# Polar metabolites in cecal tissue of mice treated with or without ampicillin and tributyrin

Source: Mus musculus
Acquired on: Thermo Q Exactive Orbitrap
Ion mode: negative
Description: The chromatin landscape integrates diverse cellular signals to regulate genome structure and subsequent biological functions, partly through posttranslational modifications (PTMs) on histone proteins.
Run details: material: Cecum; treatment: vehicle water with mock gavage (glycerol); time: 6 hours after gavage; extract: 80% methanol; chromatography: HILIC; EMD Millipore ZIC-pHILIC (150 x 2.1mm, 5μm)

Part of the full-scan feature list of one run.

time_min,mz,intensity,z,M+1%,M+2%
6.05,126.002,9.0e4,-,-,-
6.05,208.986,4.4e4,-,-,-
6.05,168.999,3.6e4,-,-,-
6.05,194.906,3.4e4,-,-,-
6.05,236.005,3.2e4,-,-,-
6.08,142.026,4.8e4,-,-,-
6.08,83.991,4.5e4,-,-,-
6.12,158.082,8.6e4,-,-,-
6.12,229.039,3.5e4,-,-,-
6.12,581.334,4.7e4,1,37,10
6.15,111.009,1.8e5,1,6,-
6.15,117.056,1.4e5,-,-,-
6.15,115.004,3.3e4,-,-,-
6.15,131.021,3.3e4,-,-,-
6.15,220.018,2.8e4,-,-,-
6.18,61.008,1.2e5,-,-,-
6.21,131.036,1.7e5,-,-,-
6.21,171.068,1.6e5,-,-,-
6.21,122.036,1.5e5,-,-,-
6.21,159.068,1.5e5,-,-,-
6.21,147.068,1.4e5,-,-,-
6.21,163.063,1.4e5,-,-,-
6.21,93.009,9.5e4,-,-,-
6.21,144.057,8.3e4,-,-,-
6.21,172.063,8.2e4,-,-,-
6.21,198.078,7.2e4,-,-,-
6.21,177.078,6.1e4,-,-,-
6.21,164.047,6.0e4,-,-,-
6.21,135.031,5.5e4,-,-,-
6.21,161.083,5.4e4,-,-,-
6.21,107.038,5.3e4,-,-,-
6.21,133.060,4.8e4,-,-,-
6.21,108.040,4.3e4,-,-,-
6.21,162.079,4.3e4,-,-,-
6.21,202.073,4.2e4,-,-,-
6.21,119.061,4.1e4,-,-,-
6.21,138.020,4.1e4,-,-,-
6.21,119.025,4.0e4,-,-,-
6.21,120.020,4.0e4,-,-,-
6.21,133.041,3.9e4,-,-,-
6.21,158.047,3.8e4,-,-,-
6.21,158.072,3.8e4,-,-,-
6.21,94.041,3.7e4,-,-,-
6.21,166.062,3.7e4,-,-,-
6.21,146.036,3.7e4,-,-,-
6.21,152.047,3.5e4,-,-,-
6.21,139.051,3.3e4,-,-,-
6.21,146.055,3.3e4,-,-,-
6.21,79.030,3.2e4,-,-,-
6.21,115.015,3.2e4,-,-,-
6.21,160.052,3.1e4,-,-,-
6.21,184.063,3.0e4,-,-,-
6.21,160.063,2.8e4,-,-,-
6.24,113.024,5.5e4,-,-,-
6.24,85.066,3.9e4,-,-,-
6.28,192.067,9.8e4,-,-,-
6.28,94.995,3.1e4,-,-,-
6.31,61.008,1.2e5,-,-,-
6.31,465.322,2.8e4,-,-,-
6.34,116.072,6.8e4,-,-,-
6.35,795.455,9.5e4,1,47,15
6.35,618.369,2.9e4,1,35,-
6.37,57.976,2.6e5,-,-,-
6.37,111.009,1.8e5,-,-,-
6.37,119.976,3.2e4,-,-,-
6.38,567.300,1.7e5,1,37,-
6.38,591.319,3.1e4,-,-,-
6.40,72.995,1.4e5,-,-,-
6.40,190.054,1.4e5,-,-,-
6.40,408.284,1.3e5,-,-,-
6.40,60.978,1.2e5,-,-,-
6.40,114.936,1.2e5,-,-,-
6.40,61.009,5.4e4,-,-,-
6.40,283.146,3.2e4,-,-,-
6.40,142.051,3.1e4,-,-,-
6.41,530.279,2.8e4,1,33,-
6.41,554.327,2.8e4,-,-,-
6.44,188.093,6.5e4,-,-,-
6.44,649.313,7.1e4,1,30,-
6.48,657.391,3.9e4,1,35,-
6.50,60.977,1.4e5,-,-,-
6.50,114.936,1.3e5,-,-,-
6.50,93.009,6.5e4,-,-,-
6.50,60.962,3.6e4,-,-,-
6.51,647.298,8.8e4,1,29,-
6.53,91.030,2.3e5,-,-,-
6.53,131.036,1.2e5,-,-,-
6.53,247.119,6.0e4,-,-,-
6.53,177.078,4.8e4,-,-,-
6.53,162.079,3.3e4,-,-,-
6.57,72.995,1.2e5,-,-,-
6.57,61.009,1.0e5,-,-,-
6.57,61.054,3.1e4,-,-,-
6.57,99.045,2.8e4,-,-,-
6.60,211.011,4.2e4,-,-,-
6.61,621.283,6.6e4,1,29,6
6.63,111.009,1.7e5,-,-,-
6.63,285.171,7.6e4,-,-,-
6.63,93.009,5.3e4,-,-,-
6.63,61.024,3.3e4,-,-,-
6.63,287.088,3.2e4,-,-,-
6.64,553.302,4.7e4,1,33,8
6.67,131.037,8.7e4,-,-,-
6.67,117.929,3.6e4,-,-,-
6.67,526.296,3.9e4,-,-,-
6.67,544.307,2.8e4,1,31,-
6.70,72.996,1.4e5,-,-,-
6.70,60.979,3.6e4,-,-,-
6.73,101.025,1.7e5,-,-,-
6.73,111.009,1.7e5,-,-,-
6.73,61.024,3.2e4,-,-,-
6.76,66.010,2.0e5,-,-,-
6.76,136.052,1.8e5,-,-,-
6.76,69.009,1.1e5,-,-,-
6.76,107.038,5.6e4,-,-,-
6.76,84.020,5.6e4,-,-,-
6.76,162.078,4.7e4,-,-,-
6.76,213.089,3.8e4,-,-,-
6.76,137.047,3.7e4,-,-,-
6.76,158.047,3.5e4,-,-,-
6.76,117.021,3.2e4,-,-,-
6.80,170.021,2.7e5,-,-,-
6.80,178.051,2.7e5,-,-,-
6.80,186.114,1.2e5,1,17,-
6.80,194.049,4.4e4,-,-,-
6.80,170.082,4.2e4,-,-,-
6.80,85.004,3.6e4,-,-,-
6.80,190.073,3.1e4,-,-,-
6.83,114.936,1.3e5,-,-,-
6.83,60.978,5.6e4,-,-,-
6.83,108.040,3.8e4,-,-,-
6.83,60.962,3.0e4,-,-,-
6.86,61.008,1.4e5,-,-,-
6.86,80.965,8.0e4,-,-,-
6.86,297.243,3.0e4,-,-,-
6.86,201.077,2.9e4,-,-,-
6.86,216.089,2.9e4,-,-,-
6.89,123.056,1.1e5,-,-,-
6.89,127.015,3.0e4,-,-,-
6.93,91.030,2.4e5,-,-,-
6.93,133.052,2.0e5,-,-,-
6.93,159.068,1.4e5,-,-,-
6.93,131.036,1.3e5,-,-,-
6.93,186.078,1.1e5,-,-,-
6.93,90.010,1.0e5,-,-,-
6.93,146.072,6.0e4,-,-,-
6.93,279.127,5.7e4,-,-,-
6.93,177.078,5.4e4,-,-,-
6.93,198.078,5.3e4,-,-,-
6.93,152.047,5.0e4,-,-,-
6.93,119.061,4.4e4,-,-,-
6.93,200.094,3.6e4,-,-,-
6.93,127.040,3.4e4,-,-,-
6.93,183.067,3.3e4,-,-,-
6.93,138.031,3.2e4,-,-,-
6.93,166.062,3.2e4,-,-,-
6.93,191.057,3.0e4,-,-,-
6.93,185.083,3.0e4,-,-,-
6.93,133.060,2.9e4,-,-,-
6.93,676.350,5.0e4,1,43,11
6.96,72.997,8.4e4,-,-,-
6.96,93.009,8.1e4,-,-,-
6.96,145.087,3.3e4,-,-,-
6.96,238.109,3.2e4,-,-,-
6.96,115.015,2.8e4,-,-,-
6.99,113.024,5.9e4,-,-,-
6.99,294.993,3.1e4,-,-,-
7.02,61.008,1.4e5,-,-,-
7.02,151.007,3.9e4,-,-,-
7.02,80.012,3.2e4,-,-,-
7.06,114.936,1.1e5,-,-,-
7.06,141.019,2.8e4,-,-,-
7.09,147.067,1.2e5,-,-,-
7.09,93.009,9.1e4,-,-,-
7.09,144.057,6.9e4,-,-,-
7.09,61.024,3.3e4,-,-,-
7.09,164.083,2.9e4,-,-,-
7.09,448.041,4.1e4,1,23,-
7.09,583.300,3.9e4,1,33,8
7.12,136.991,1.0e5,-,-,-
7.12,135.031,4.1e4,-,-,-
7.12,103.040,3.9e4,-,-,-
7.12,144.067,3.9e4,-,-,-
7.13,499.307,6.2e4,1,35,-
7.13,674.334,3.4e4,1,40,-
7.15,146.046,8.5e4,-,-,-
7.15,176.039,4.7e4,-,-,-
7.15,177.023,4.6e4,-,-,-
7.18,180.034,2.8e5,1,6,-
7.18,131.036,1.5e5,-,-,-
7.18,61.008,1.5e5,-,-,-
7.18,128.942,7.4e4,-,-,-
7.18,146.036,3.6e4,-,-,-
7.18,334.077,3.4e4,-,-,-
7.18,206.082,3.0e4,-,-,-
7.19,466.103,2.4e5,-,-,-
7.19,690.329,2.1e5,1,35,9
7.19,713.353,1.1e5,1,35,10
7.19,637.161,5.3e4,1,36,9
7.19,571.143,3.5e4,1,25,-
